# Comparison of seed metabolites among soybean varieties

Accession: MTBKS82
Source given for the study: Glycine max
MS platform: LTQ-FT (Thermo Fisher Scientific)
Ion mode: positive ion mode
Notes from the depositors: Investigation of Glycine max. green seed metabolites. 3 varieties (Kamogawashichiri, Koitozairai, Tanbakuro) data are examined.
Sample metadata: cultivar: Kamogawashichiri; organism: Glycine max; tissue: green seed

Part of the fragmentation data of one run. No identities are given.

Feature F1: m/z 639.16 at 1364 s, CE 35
**dominant** 207.19
**intermediate** 415.00 429.28 607.36 620.87
**minor** 181.09 396.37 397.28 422.98 428.05 441.23 476.73 489.42 556.75

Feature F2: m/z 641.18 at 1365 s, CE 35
**dominant** 623.01
**intermediate** 181.09 207.23 208.27 209.06 442.96 621.82
**minor** 195.08 397.02 415.10 607.36 608.46 609.15 613.41

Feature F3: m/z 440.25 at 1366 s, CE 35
**dominant** 294.93
**intermediate** 162.92 243.25 258.94 276.98
**minor** 145.12 217.03 222.94 225.30 241.08 255.23 273.18 312.75 404.35

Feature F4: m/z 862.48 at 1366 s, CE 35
**dominant** 440.08
**minor** 259.06 294.96 313.02 422.68

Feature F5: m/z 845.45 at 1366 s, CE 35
**dominant** 259.10 295.09 772.04
**intermediate** 319.07 426.72 513.30 545.51 554.80 609.43 610.18 611.04 631.45 671.86 716.03

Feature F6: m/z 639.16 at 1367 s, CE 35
**dominant** 207.16 620.96
**intermediate** 607.36
**minor** 181.18 206.13 385.25 397.14 414.66 415.28 422.91 440.97 603.38 619.55 622.21

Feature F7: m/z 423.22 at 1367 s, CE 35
**dominant** 295.02
**intermediate** 243.16 259.00 273.11 305.12 391.21 404.59
**minor** 163.05 207.04 241.14 244.24 255.25 277.05 312.78

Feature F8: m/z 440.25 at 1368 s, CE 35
**dominant** 258.96 294.94
**intermediate** 162.89 240.96 243.07 272.98 277.12
**minor** 145.12 217.10 223.01 225.24 255.21 313.13 404.90

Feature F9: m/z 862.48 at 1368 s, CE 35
**dominant** 440.09
**intermediate** 294.95
**minor** 241.10 258.95 277.25 312.97 404.57 422.51 440.77

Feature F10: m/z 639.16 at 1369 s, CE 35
**dominant** 207.12
**intermediate** 415.06 620.95
**minor** 181.08 206.16 385.10 397.17 423.19 432.07 441.01 443.37 579.08 613.35 619.87

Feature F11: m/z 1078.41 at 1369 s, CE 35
**dominant** 440.27 621.12
**intermediate** 415.19 441.15 638.45 655.61
**minor** 397.08 438.35 561.19 620.44 637.37 654.87 812.29 967.67

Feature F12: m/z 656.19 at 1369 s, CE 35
**dominant** 207.09 620.92
**intermediate** 414.97 441.16
**minor** 397.18 423.11 432.67 440.54 443.29 579.14 619.41 624.42 638.13 638.85

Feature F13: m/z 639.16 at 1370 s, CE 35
**dominant** 207.09
**intermediate** 415.19 621.04
**minor** 181.17 225.15 385.21 390.33 397.15 416.15 423.10 428.45 441.05 579.12 607.14

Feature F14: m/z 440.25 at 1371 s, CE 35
**dominant** 294.92
**intermediate** 163.06 241.07 243.24 258.89 276.95
**minor** 145.13 216.92 223.10 225.27 255.15 273.03 312.88 404.65

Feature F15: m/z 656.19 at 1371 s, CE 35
**dominant** 207.12 621.05
**intermediate** 415.03 440.96
**minor** 397.04 423.22 432.85 579.21 620.34 638.56

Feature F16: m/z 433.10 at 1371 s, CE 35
**dominant** 415.11
**intermediate** 181.18 271.17 397.08 414.35
**minor** 127.06 199.21 217.17 234.87 271.98 373.20 389.16 402.48 416.34

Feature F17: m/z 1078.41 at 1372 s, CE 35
**dominant** 440.16
**intermediate** 621.01 637.69 655.64 811.57
**minor** 397.06 413.81 414.74 439.29 579.45 636.96 638.67 659.19 856.50

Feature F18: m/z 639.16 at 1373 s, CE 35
**dominant** 207.15
**intermediate** 415.14 621.03
**minor** 181.23 206.07 385.17 386.23 397.14 423.11 441.01 603.65 607.36 608.41 620.39

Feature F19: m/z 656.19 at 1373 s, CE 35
**dominant** 207.14 621.08
**intermediate** 415.00 441.12
**minor** 192.24 235.01 397.20 414.37 423.21 432.77 579.16 620.29 638.32 639.17

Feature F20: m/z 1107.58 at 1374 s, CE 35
**dominant** 421.34 439.32 597.31 615.23
**intermediate** 423.46 457.24 553.37 571.42 579.32 633.14 729.32 765.09 945.15
**minor** 764.27

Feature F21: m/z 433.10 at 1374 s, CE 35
**dominant** 415.06
**intermediate** 181.19 271.22 397.04
**minor** 199.21 235.37 272.18 355.38 373.07 373.76 394.37 411.60 413.58 416.43

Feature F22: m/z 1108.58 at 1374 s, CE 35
**dominant** 421.40 439.31 597.29 615.25
**intermediate** 422.43 440.44 457.31 553.43 571.39 579.31 598.32 616.36 764.80 945.09

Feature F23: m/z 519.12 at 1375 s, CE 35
**dominant** 271.09
**intermediate** 272.16
**minor** 433.00

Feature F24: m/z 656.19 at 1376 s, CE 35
**dominant** 207.08 620.91
**intermediate** 415.10 440.95
**minor** 192.13 225.24 397.07 414.48 432.80 478.14 579.24 609.32 637.51 638.52

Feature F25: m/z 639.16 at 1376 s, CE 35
**dominant** 207.17
**intermediate** 397.26 414.68 415.28 620.93
**minor** 181.14 206.02 385.37 423.38 440.91 457.44 579.37 607.22 622.19

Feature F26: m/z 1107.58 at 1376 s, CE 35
**dominant** 421.45 439.27 597.26 615.40
**intermediate** 457.39 571.33 579.37 588.64 589.27 614.73 633.24 747.13 765.07 945.22

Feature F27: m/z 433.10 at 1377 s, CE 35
**dominant** 271.16 415.19
**intermediate** 181.20 272.15 355.41 397.13 414.48
**minor** 217.16 306.25 327.34 373.42 388.94 396.37 417.56

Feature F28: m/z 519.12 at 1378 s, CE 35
**dominant** 271.13
**intermediate** 272.13
**minor** 433.04

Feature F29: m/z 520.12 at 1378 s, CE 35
**dominant** 271.13
**intermediate** 272.18
**minor** 273.24 433.07 434.12

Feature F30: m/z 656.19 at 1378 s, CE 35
**dominant** 207.17 620.98
**intermediate** 415.19 432.55 441.00
**minor** 192.18 356.42 397.20 414.52 614.03 636.39 637.25 638.18 639.13

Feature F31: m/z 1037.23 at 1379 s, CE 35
**dominant** 519.11
**minor** 407.12 638.60 811.19 820.67 890.41 931.83 932.54 1019.62

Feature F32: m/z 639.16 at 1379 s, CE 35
**dominant** 207.17
**intermediate** 181.28 390.29 415.41 427.28 448.53 519.10 586.03 603.47 613.06 620.82
**minor** 321.98 397.34 411.80

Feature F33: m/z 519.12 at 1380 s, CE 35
**dominant** 271.10
**intermediate** 272.14
**minor** 433.08

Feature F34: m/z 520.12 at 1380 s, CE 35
**dominant** 271.15
**intermediate** 272.14
**minor** 273.14 433.03 434.15

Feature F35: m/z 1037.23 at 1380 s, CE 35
**dominant** 519.16
**minor** 457.18 507.59 807.88 855.56 865.63 923.65 960.57 981.34

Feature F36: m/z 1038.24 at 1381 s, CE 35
**dominant** 519.17
**minor** 433.23 520.10 740.42 974.60

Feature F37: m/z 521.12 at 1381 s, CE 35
**dominant** 271.10
**intermediate** 272.17
**minor** 273.20 433.04 434.08

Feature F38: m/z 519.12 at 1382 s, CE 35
**dominant** 271.10
**intermediate** 272.15
**minor** 433.07

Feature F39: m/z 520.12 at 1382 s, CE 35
**dominant** 271.10
**intermediate** 272.16
**minor** 273.22 433.04

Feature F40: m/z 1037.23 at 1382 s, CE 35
**dominant** 519.17
**minor** 433.20 637.04 740.73 767.62 783.44 810.17 853.83 876.99 947.00 1009.73 1018.27

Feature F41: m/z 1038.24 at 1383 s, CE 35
**dominant** 519.14
**minor** 433.26 520.14 810.95

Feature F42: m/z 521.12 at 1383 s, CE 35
**dominant** 271.15
**intermediate** 272.14
**minor** 273.12 433.09 434.19

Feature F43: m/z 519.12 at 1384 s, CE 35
**dominant** 271.10
**intermediate** 272.12
**minor** 433.05 434.14

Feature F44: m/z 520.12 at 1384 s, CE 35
**dominant** 271.17
**intermediate** 272.14
**minor** 273.18 433.04 433.92

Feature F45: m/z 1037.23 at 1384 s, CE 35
**dominant** 519.14
**minor** 421.14 433.07 474.82 679.74 742.33 810.57 811.73 838.56 903.87 931.54 946.40 952.59 992.65

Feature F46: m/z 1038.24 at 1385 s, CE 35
**dominant** 519.18
**minor** 520.23 810.71

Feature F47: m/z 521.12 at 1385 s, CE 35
**dominant** 271.11
**intermediate** 272.13
**minor** 273.12 433.04 434.01

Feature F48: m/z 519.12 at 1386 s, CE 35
**dominant** 271.13
**intermediate** 272.22
**minor** 433.11

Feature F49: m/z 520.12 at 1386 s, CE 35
**dominant** 271.16
**intermediate** 272.14
**minor** 273.12 433.03 434.06

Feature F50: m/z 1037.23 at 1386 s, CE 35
**dominant** 519.24
**minor** 480.89 501.07 636.51 781.02 802.05 810.39 933.95 946.57 949.47 991.52 1017.66 1018.72

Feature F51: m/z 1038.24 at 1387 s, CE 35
**dominant** 519.15
**minor** 323.00 723.87 811.03

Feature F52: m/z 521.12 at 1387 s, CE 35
**dominant** 271.13
**intermediate** 272.13
**minor** 273.13 433.05 434.08

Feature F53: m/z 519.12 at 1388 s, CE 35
**dominant** 271.11
**intermediate** 272.10
**minor** 433.03 434.05

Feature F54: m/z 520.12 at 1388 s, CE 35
**dominant** 271.15
**intermediate** 272.14
**minor** 273.16 433.04 434.07

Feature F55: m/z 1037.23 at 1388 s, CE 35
**dominant** 519.09
**intermediate** 810.58
**minor** 412.38 666.50 739.52 811.23 907.41 976.30 995.51 1006.48 1010.03 1017.44

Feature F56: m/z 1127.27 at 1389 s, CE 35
**dominant** 519.09 1066.71 1067.67
**intermediate** 609.35 995.69 1066.05 1068.79 1106.74 1107.80 1108.91
**minor** 1038.72 1080.22 1096.61 1097.75

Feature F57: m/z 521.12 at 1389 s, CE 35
**dominant** 271.10
**intermediate** 272.11
**minor** 273.20 433.03 434.11

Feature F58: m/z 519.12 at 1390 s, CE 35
**dominant** 271.17
**intermediate** 272.11
**minor** 433.04

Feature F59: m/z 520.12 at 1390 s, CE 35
**dominant** 271.06
**intermediate** 272.09
**minor** 273.15 433.03 434.01

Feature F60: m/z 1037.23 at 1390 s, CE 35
**dominant** 519.07
**minor** 439.92 464.02 777.83 809.03 916.46 923.79 946.78 949.70 984.28 1018.21

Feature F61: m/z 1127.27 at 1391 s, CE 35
**dominant** 519.13 609.32 1066.76 1067.73
**intermediate** 996.58 1068.86 1107.77
**minor** 864.88 978.96 995.50 1065.66 1097.73 1106.74 1108.65

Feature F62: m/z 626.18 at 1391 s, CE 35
**dominant** 591.10 607.36
**intermediate** 177.15 207.15 395.46 396.96 411.24 413.29 415.03 590.49 608.46
**minor** 381.30 414.27 593.29

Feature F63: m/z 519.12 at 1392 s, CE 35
**dominant** 271.15
**intermediate** 272.14
**minor** 433.03

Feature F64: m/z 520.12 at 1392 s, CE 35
**dominant** 271.13
**intermediate** 272.13
**minor** 273.21 433.04

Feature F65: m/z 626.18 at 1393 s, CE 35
**dominant** 590.90 607.36
**intermediate** 177.14 395.32 411.08 413.24 414.29 415.17 593.36 608.40
**minor** 207.09 381.47 397.17 609.18

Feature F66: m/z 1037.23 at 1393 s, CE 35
**dominant** 519.12
**intermediate** 722.93 810.45
**minor** 458.96 531.79 548.38 592.38 664.81 780.35 784.68 791.98 811.17 932.71 952.85

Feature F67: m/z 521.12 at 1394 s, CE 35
**dominant** 271.24
**intermediate** 272.17
**minor** 273.15 433.04

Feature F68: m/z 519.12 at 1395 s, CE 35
**dominant** 271.13
**intermediate** 272.21
**minor** 433.08

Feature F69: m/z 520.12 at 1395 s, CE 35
**dominant** 271.13
**intermediate** 272.15
**minor** 273.18 433.05

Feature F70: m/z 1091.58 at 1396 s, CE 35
**dominant** 439.39 597.33 615.30 945.23
**intermediate** 421.43 457.31 579.54 588.95 765.13
**minor** 581.53 602.99 747.41 797.01 810.45

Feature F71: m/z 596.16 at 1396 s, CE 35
**dominant** 560.94
**intermediate** 177.17 367.12 385.20 411.12 560.10 578.18
**minor** 384.59 402.39 410.38 414.59 432.24 519.05 578.82

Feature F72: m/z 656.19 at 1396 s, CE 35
**dominant** 207.21
**intermediate** 397.12 415.20 432.77
**minor** 192.14 199.04 208.24 398.27 414.58 416.23 431.47 607.73 609.11 621.13

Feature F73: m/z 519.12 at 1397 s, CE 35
**dominant** 271.12
**intermediate** 272.23
**minor** 433.03

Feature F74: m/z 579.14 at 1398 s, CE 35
**dominant** 177.08 367.25 560.36 561.15
**intermediate** 272.96 315.29 385.07 393.17 411.09 521.20 542.78 547.41 549.72 569.45

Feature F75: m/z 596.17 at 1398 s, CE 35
**dominant** 561.06
**intermediate** 177.15 367.25 385.02 411.07 560.36 578.45
**minor** 393.21 402.64 414.17 519.11

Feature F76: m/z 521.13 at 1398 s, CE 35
**dominant** 271.14 273.13
**intermediate** 272.19
**minor** 153.00 274.17 297.08 315.19 339.25 381.15 433.11 434.03 485.17 503.12 504.19

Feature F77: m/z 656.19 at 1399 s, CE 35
**dominant** 207.20
**intermediate** 415.11
**minor** 192.10 208.22 372.95 397.10 398.04 416.07 432.73 620.39 621.15 639.19

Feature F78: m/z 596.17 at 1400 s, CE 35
**dominant** 561.00
**intermediate** 177.15 367.18 385.00 411.05 560.33 578.48
**minor** 393.12 402.87 519.16 559.13 577.74

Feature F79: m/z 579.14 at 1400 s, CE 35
**dominant** 177.14 561.01
**intermediate** 366.82 367.42 385.30 393.14 411.10 549.34 550.32 569.20
**minor** 272.26 335.39 547.36 570.60

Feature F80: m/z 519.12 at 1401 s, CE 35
**dominant** 271.10
**intermediate** 272.15
**minor** 433.01

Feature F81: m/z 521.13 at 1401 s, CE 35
**dominant** 271.13 273.14
**intermediate** 272.15
**minor** 153.12 195.06 274.20 297.16 315.12 339.12 381.09 433.08 434.17 485.11 503.06

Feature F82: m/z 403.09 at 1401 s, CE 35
**dominant** 385.09
**intermediate** 150.96 367.15 384.11
**minor** 169.15 189.25 206.16 282.38 284.26 314.14 323.35 370.30 386.32 388.58

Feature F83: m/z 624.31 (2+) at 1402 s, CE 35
**dominant** 470.16
**intermediate** 380.09 413.32 461.00 461.95 543.21 551.04 601.08 607.38 763.28 777.08 813.20 939.06 959.17

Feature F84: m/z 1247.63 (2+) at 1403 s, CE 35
**dominant** 939.21
**intermediate** 421.52 439.34 565.26 582.82 583.48 597.33 601.10 615.15 741.21 758.95 777.14 1085.07 1100.91

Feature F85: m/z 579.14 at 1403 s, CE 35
**dominant** 177.15 367.22 561.03
**intermediate** 195.18 238.44 335.30 384.82 411.06 416.11 547.64 549.41 560.35 562.16 569.64

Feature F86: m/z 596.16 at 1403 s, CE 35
**dominant** 560.98
**intermediate** 177.14 367.16 385.17 411.18 560.37
**minor** 384.49 402.75 410.55 519.09 578.16 578.78

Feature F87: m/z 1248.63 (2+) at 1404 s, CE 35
**dominant** 758.96 939.10 1101.09
**intermediate** 421.47 439.33 565.31 583.08 597.31 601.17 615.25 741.10 777.03 940.23 1085.01

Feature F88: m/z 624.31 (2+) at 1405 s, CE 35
**dominant** 470.09 543.10 551.04 607.33
**intermediate** 380.23 413.21 461.21 462.19 600.94 763.09 777.12 813.20 939.10 959.03

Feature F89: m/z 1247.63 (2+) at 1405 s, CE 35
**dominant** 776.96 939.14
**intermediate** 421.42 439.40 565.17 583.32 597.38 601.19 615.35 633.09 741.27 758.87 1085.07 1101.21

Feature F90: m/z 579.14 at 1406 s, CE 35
**dominant** 177.02 367.30 560.83
**intermediate** 385.05 411.28 520.56 548.65 549.54 550.48 569.38
**minor** 272.72 393.26 481.71 509.07

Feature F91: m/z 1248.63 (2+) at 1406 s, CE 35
**dominant** 597.20 759.15 939.16 1101.14
**intermediate** 421.35 439.35 565.17 583.04 601.20 615.03 741.10 940.16 1084.79 1102.15
